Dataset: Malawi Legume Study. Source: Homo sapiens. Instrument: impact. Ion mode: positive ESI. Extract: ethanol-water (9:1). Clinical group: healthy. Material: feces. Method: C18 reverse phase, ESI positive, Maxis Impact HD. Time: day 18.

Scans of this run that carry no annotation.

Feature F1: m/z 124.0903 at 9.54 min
82.9455 = 1%
83.0648 = 2%
115.9734 = 1%
124.0902 = 100%

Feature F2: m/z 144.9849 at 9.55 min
103.9605 = 3%
121.9698 = 100%
122.9704 = 4%
123.9669 = 6%
131.9645 = 16%
144.9861 = 25%

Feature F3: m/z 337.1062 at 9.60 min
81.0728 = 5%
97.1098 = 5%
115.9793 = 5%
135.1232 = 6%
191.0010 = 5%
226.2259 = 6%
228.0684 = 4%
237.0789 = 6%
291.1581 = 4%
297.0040 = 4%
319.2145 = 5%
335.1880 = 12%
335.2181 = 13%
337.1079 = 100%

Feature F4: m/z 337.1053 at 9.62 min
95.0887 = 4%
107.9570 = 4%
130.9956 = 4%
179.1682 = 5%
213.0097 = 5%
234.2453 = 5%
248.0881 = 4%
269.0081 = 3%
276.7811 = 3%
279.1492 = 4%
335.2236 = 5%
335.2767 = 4%
337.1059 = 100%

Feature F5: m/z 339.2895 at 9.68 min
81.0747 = 9%
93.0720 = 6%
97.0691 = 8%
136.0836 = 7%
151.1491 = 6%
153.1281 = 7%
171.1433 = 7%
181.1940 = 7%
248.2498 = 6%
270.9573 = 7%
318.1628 = 6%
321.3294 = 9%
337.1032 = 100%
339.2898 = 70%

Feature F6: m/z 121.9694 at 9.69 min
98.9217 = 9%
121.9701 = 100%

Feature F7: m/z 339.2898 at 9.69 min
90.0691 = 7%
97.1065 = 5%
109.1047 = 6%
135.1164 = 6%
184.0509 = 5%
235.1254 = 5%
259.0533 = 4%
274.1699 = 11%
323.3176 = 6%
337.0135 = 5%
337.0635 = 4%
337.1041 = 100%
337.1791 = 6%
339.2906 = 40%

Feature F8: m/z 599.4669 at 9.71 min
117.0959 = 8%
177.1197 = 7%
218.1376 = 7%
226.9230 = 6%
226.9464 = 15%
243.2213 = 7%
258.2234 = 8%
266.2911 = 9%
323.2028 = 10%
502.6816 = 6%
535.4386 = 6%
595.7803 = 7%
596.5995 = 19%
599.4660 = 100%

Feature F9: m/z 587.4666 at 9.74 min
99.0841 = 8%
122.1046 = 14%
208.9197 = 10%
268.2623 = 9%
280.3028 = 15%
295.2173 = 11%
298.3032 = 8%
309.2679 = 9%
566.5507 = 9%
584.4764 = 30%
584.5665 = 28%
585.4753 = 16%
585.5813 = 9%
587.4612 = 100%

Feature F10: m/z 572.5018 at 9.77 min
200.9457 = 6%
211.0540 = 7%
239.1269 = 4%
249.1458 = 5%
266.1270 = 7%
271.2340 = 6%
300.2975 = 7%
321.1378 = 7%
552.5438 = 6%
569.3141 = 6%
569.5849 = 7%
570.4380 = 7%
570.9554 = 5%
572.4979 = 100%

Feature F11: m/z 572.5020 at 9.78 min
169.0079 = 6%
176.0985 = 8%
217.1176 = 9%
226.9633 = 15%
257.8664 = 8%
268.9464 = 5%
321.0025 = 9%
322.2307 = 6%
326.2667 = 6%
405.1595 = 8%
473.4258 = 7%
505.1651 = 9%
532.9620 = 5%
572.5025 = 100%

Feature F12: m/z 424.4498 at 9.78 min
90.9815 = 10%
162.0000 = 6%
166.0929 = 5%
313.3146 = 7%
327.3066 = 5%
337.1884 = 5%
340.3654 = 5%
356.1084 = 7%
380.0786 = 6%
403.0374 = 5%
422.2368 = 8%
422.2964 = 5%
422.4218 = 11%
424.4551 = 100%

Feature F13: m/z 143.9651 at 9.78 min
86.0657 = 2%
116.1511 = 2%
117.9828 = 4%
121.9703 = 100%
131.9660 = 12%

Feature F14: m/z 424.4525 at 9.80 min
109.0991 = 12%
123.0833 = 7%
172.1700 = 7%
200.2058 = 9%
207.1091 = 9%
317.3845 = 7%
319.1948 = 11%
349.1263 = 7%
361.0031 = 8%
365.1911 = 9%
422.2111 = 10%
422.2443 = 10%
422.3314 = 9%
424.4526 = 100%

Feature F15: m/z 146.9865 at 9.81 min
104.0496 = 3%
118.0019 = 3%
121.9691 = 4%
122.9756 = 4%
123.9680 = 100%
133.9639 = 13%

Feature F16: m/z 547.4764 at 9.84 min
101.0767 = 33%
154.1396 = 28%
193.1949 = 22%
242.2874 = 27%
257.9969 = 24%
264.2672 = 24%
265.1235 = 33%
296.3321 = 28%
298.3471 = 100%
514.4914 = 22%
544.3851 = 21%
545.3596 = 42%
545.3940 = 46%
547.4702 = 81%

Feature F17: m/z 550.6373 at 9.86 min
123.1225 = 42%
175.1471 = 36%
252.2657 = 51%
253.1080 = 40%
265.2707 = 49%
289.9386 = 55%
296.3297 = 66%
298.3511 = 100%
299.7315 = 64%
309.1634 = 38%
309.3302 = 43%
377.1603 = 47%
547.3793 = 43%
547.4824 = 36%

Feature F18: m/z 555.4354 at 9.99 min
263.9396 = 3%
273.1834 = 39%
274.1840 = 10%
298.3368 = 3%
299.1952 = 7%
302.2169 = 3%
327.2291 = 71%
328.2282 = 11%
334.1601 = 3%
396.7439 = 3%
421.4216 = 3%
552.6354 = 7%
553.3453 = 8%
555.4361 = 100%

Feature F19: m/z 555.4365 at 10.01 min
171.9544 = 2%
273.1806 = 28%
274.1841 = 4%
274.2173 = 2%
302.2216 = 3%
327.1823 = 4%
327.2296 = 36%
328.2289 = 12%
512.9031 = 2%
551.6302 = 2%
552.6495 = 3%
553.3496 = 3%
553.8589 = 3%
555.4363 = 100%

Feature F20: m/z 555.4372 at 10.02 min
268.2881 = 5%
273.1780 = 41%
274.1870 = 7%
301.2172 = 9%
305.2444 = 11%
327.2248 = 58%
328.2234 = 17%
349.1669 = 5%
534.5299 = 7%
545.6454 = 5%
552.5889 = 11%
552.6360 = 14%
553.8563 = 15%
555.4431 = 100%

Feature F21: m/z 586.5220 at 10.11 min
107.9700 = 1%
170.0353 = 1%
177.0983 = 1%
205.0192 = 1%
303.2307 = 4%
306.2805 = 2%
316.2400 = 1%
353.3671 = 1%
422.2339 = 1%
519.4166 = 1%
557.5439 = 1%
582.8646 = 1%
584.4705 = 2%
586.5138 = 100%

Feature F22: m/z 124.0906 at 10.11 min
83.0650 = 2%
84.0482 = 2%
124.0908 = 100%

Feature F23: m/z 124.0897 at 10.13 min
82.0734 = 2%
83.0644 = 1%
108.0494 = 1%
124.0906 = 100%

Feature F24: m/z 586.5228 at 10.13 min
80.9531 = 14%
103.0183 = 12%
158.9651 = 17%
216.9215 = 12%
229.1031 = 13%
458.9457 = 12%
508.3915 = 13%
573.3230 = 18%
582.8541 = 13%
583.2416 = 12%
583.3766 = 28%
583.4725 = 25%
583.8705 = 18%
584.4968 = 100%

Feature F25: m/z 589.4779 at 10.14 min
184.8926 = 8%
329.9557 = 8%
385.0498 = 8%
528.4231 = 8%
586.2717 = 8%
586.3450 = 7%
586.4283 = 12%
586.4895 = 95%
586.5148 = 100%
587.4327 = 8%
587.4781 = 38%
587.5424 = 77%
587.9636 = 7%
589.4811 = 88%

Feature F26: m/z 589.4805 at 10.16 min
111.0496 = 6%
159.1169 = 5%
220.1670 = 8%
268.9839 = 4%
308.2869 = 5%
404.1829 = 4%
550.3607 = 5%
585.4970 = 7%
586.4068 = 9%
586.4886 = 89%
587.3159 = 7%
587.5064 = 28%
587.5542 = 44%
589.4840 = 100%

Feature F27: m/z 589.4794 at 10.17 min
251.2054 = 2%
283.2611 = 3%
288.1293 = 3%
307.2635 = 4%
308.2838 = 3%
326.3027 = 3%
328.3063 = 2%
428.2868 = 3%
585.4844 = 3%
586.3964 = 5%
586.4892 = 57%
587.4860 = 19%
587.5471 = 14%
589.4800 = 100%

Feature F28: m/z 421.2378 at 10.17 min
123.0469 = 100%
146.9858 = 62%
165.0896 = 56%
203.0555 = 91%
219.0966 = 59%
235.0955 = 56%
282.9383 = 88%
295.1797 = 56%
321.1396 = 68%
336.1833 = 59%
351.2245 = 71%
352.2076 = 50%
418.9899 = 50%
419.2710 = 97%

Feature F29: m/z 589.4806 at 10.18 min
95.0872 = 3%
97.0978 = 3%
137.1331 = 3%
230.1231 = 2%
307.2769 = 6%
308.2950 = 4%
329.2624 = 3%
543.7796 = 3%
585.1383 = 3%
586.3397 = 3%
586.4924 = 30%
587.4852 = 14%
587.5516 = 12%
589.4835 = 100%

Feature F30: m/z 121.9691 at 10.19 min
103.9682 = 7%
121.9689 = 100%

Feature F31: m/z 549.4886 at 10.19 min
83.0922 = 21%
95.0876 = 27%
234.2229 = 32%
237.2484 = 14%
251.2630 = 23%
296.3217 = 21%
298.3050 = 29%
298.3471 = 100%
414.2892 = 15%
460.9870 = 23%
530.3465 = 15%
547.3379 = 28%
547.4510 = 21%
549.4839 = 37%

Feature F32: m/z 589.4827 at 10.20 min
93.0677 = 4%
123.0528 = 5%
130.1567 = 5%
133.9781 = 4%
161.1325 = 3%
308.2982 = 9%
310.3078 = 5%
586.4866 = 18%
586.5192 = 9%
586.9281 = 4%
587.2864 = 4%
587.3649 = 5%
587.5447 = 37%
589.4769 = 100%

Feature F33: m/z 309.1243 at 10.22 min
113.1381 = 89%
117.9513 = 71%
131.0905 = 79%
135.1170 = 96%
180.1631 = 79%
191.1138 = 71%
249.1295 = 64%
268.2965 = 57%
307.1218 = 96%
307.1551 = 61%
307.1855 = 100%

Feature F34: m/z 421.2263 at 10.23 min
120.9679 = 49%
138.0712 = 56%
146.9732 = 56%
163.0762 = 68%
221.0421 = 44%
235.1363 = 39%
321.0944 = 63%
321.1443 = 100%
322.1485 = 49%
363.1704 = 54%
419.2690 = 54%
419.3622 = 61%

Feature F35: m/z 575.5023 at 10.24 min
81.0696 = 4%
83.0910 = 3%
124.1299 = 5%
147.1228 = 6%
175.0875 = 4%
239.2472 = 5%
538.0086 = 5%
554.9575 = 4%
571.1744 = 4%
572.0271 = 6%
573.3503 = 11%
573.3906 = 6%
573.5076 = 4%
575.5041 = 100%

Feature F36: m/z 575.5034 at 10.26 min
81.0752 = 11%
83.0782 = 4%
98.1072 = 4%
101.1013 = 5%
109.1042 = 5%
121.1048 = 10%
135.1202 = 5%
163.1521 = 4%
221.1325 = 4%
289.2663 = 5%
391.6902 = 5%
478.4207 = 5%
573.5430 = 12%
575.5060 = 100%

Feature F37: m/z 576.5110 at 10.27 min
81.0763 = 50%
83.0893 = 73%
151.1135 = 65%
215.1634 = 40%
263.1281 = 48%
264.2321 = 65%
265.1340 = 55%
365.3096 = 60%
416.9538 = 50%
530.3611 = 52%
573.3574 = 77%
573.4712 = 82%
573.5058 = 100%
574.3434 = 92%

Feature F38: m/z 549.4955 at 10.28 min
97.1045 = 22%
121.1029 = 15%
251.2381 = 19%
280.2997 = 15%
296.3314 = 24%
298.3510 = 100%
299.3466 = 25%
345.3493 = 15%
365.2646 = 14%
515.4977 = 14%
528.7809 = 20%
547.3488 = 21%
547.4741 = 43%
549.4911 = 57%

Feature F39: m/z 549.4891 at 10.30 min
95.0903 = 12%
157.1283 = 16%
247.1640 = 11%
251.2401 = 18%
265.2515 = 16%
296.3341 = 15%
298.3441 = 43%
299.3411 = 11%
458.6586 = 17%
500.1781 = 11%
546.5635 = 19%
547.3680 = 15%
547.4675 = 59%
549.4841 = 100%

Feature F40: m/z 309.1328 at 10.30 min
160.0820 = 7%
181.0850 = 9%
225.1193 = 6%
237.1107 = 8%
249.1091 = 7%
252.2133 = 10%
269.3050 = 9%
281.1542 = 11%
292.2978 = 6%
307.1480 = 16%
309.1317 = 100%

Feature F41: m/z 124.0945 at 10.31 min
100.9399 = 1%
124.0908 = 100%

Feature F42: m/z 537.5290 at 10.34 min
196.0691 = 9%
281.2543 = 6%
281.2993 = 22%
282.2070 = 16%
282.2790 = 100%
283.2864 = 29%
284.2906 = 7%
299.2691 = 10%
299.3005 = 20%
364.8589 = 7%
416.4266 = 6%
452.0005 = 9%
535.4222 = 7%
537.5347 = 44%

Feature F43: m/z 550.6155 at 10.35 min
86.1025 = 22%
94.9549 = 30%
107.0806 = 22%
115.0917 = 19%
212.9008 = 27%
240.8563 = 30%
251.2294 = 19%
252.2381 = 19%
253.1072 = 21%
265.2544 = 23%
296.2908 = 21%
298.3535 = 100%
405.2222 = 22%
461.3743 = 25%

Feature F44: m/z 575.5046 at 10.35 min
81.0732 = 7%
83.0908 = 3%
95.0913 = 5%
123.1238 = 4%
214.0823 = 3%
221.1884 = 3%
239.2390 = 6%
263.2547 = 3%
528.6442 = 3%
572.0722 = 3%
573.3674 = 4%
573.4703 = 4%
573.4974 = 4%
575.5018 = 100%

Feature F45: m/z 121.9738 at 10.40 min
83.0577 = 7%
121.9700 = 100%

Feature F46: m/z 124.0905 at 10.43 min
79.0592 = 1%
83.0673 = 3%
107.0648 = 1%
124.0906 = 100%

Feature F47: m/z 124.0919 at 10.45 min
82.0735 = 1%
83.0628 = 2%
106.0755 = 1%
107.0602 = 1%
124.0906 = 100%

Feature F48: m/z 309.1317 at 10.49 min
97.0722 = 5%
140.0354 = 4%
162.1593 = 6%
199.1548 = 7%
207.1116 = 6%
252.2154 = 4%
267.1166 = 4%
268.2963 = 9%
307.1400 = 4%
307.1881 = 8%
309.1317 = 100%

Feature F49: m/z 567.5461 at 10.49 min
208.2076 = 87%
209.2094 = 22%
224.2363 = 11%
226.2171 = 28%
236.2401 = 75%
237.2449 = 12%
254.2489 = 16%
264.2733 = 6%
390.7000 = 5%
530.5284 = 26%
531.5179 = 7%
548.5358 = 100%
549.5419 = 43%
565.5619 = 5%

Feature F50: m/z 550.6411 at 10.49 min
133.9741 = 30%
208.2072 = 81%
209.2122 = 69%
210.2247 = 21%
226.2189 = 35%
236.2411 = 74%
298.3498 = 100%
380.2899 = 27%
421.4807 = 27%
504.1541 = 22%
529.5579 = 20%
532.5444 = 21%
548.4760 = 44%
548.5310 = 50%

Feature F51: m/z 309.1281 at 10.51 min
240.0872 = 63%
240.8976 = 81%
267.9991 = 75%
307.1450 = 100%
307.1888 = 63%
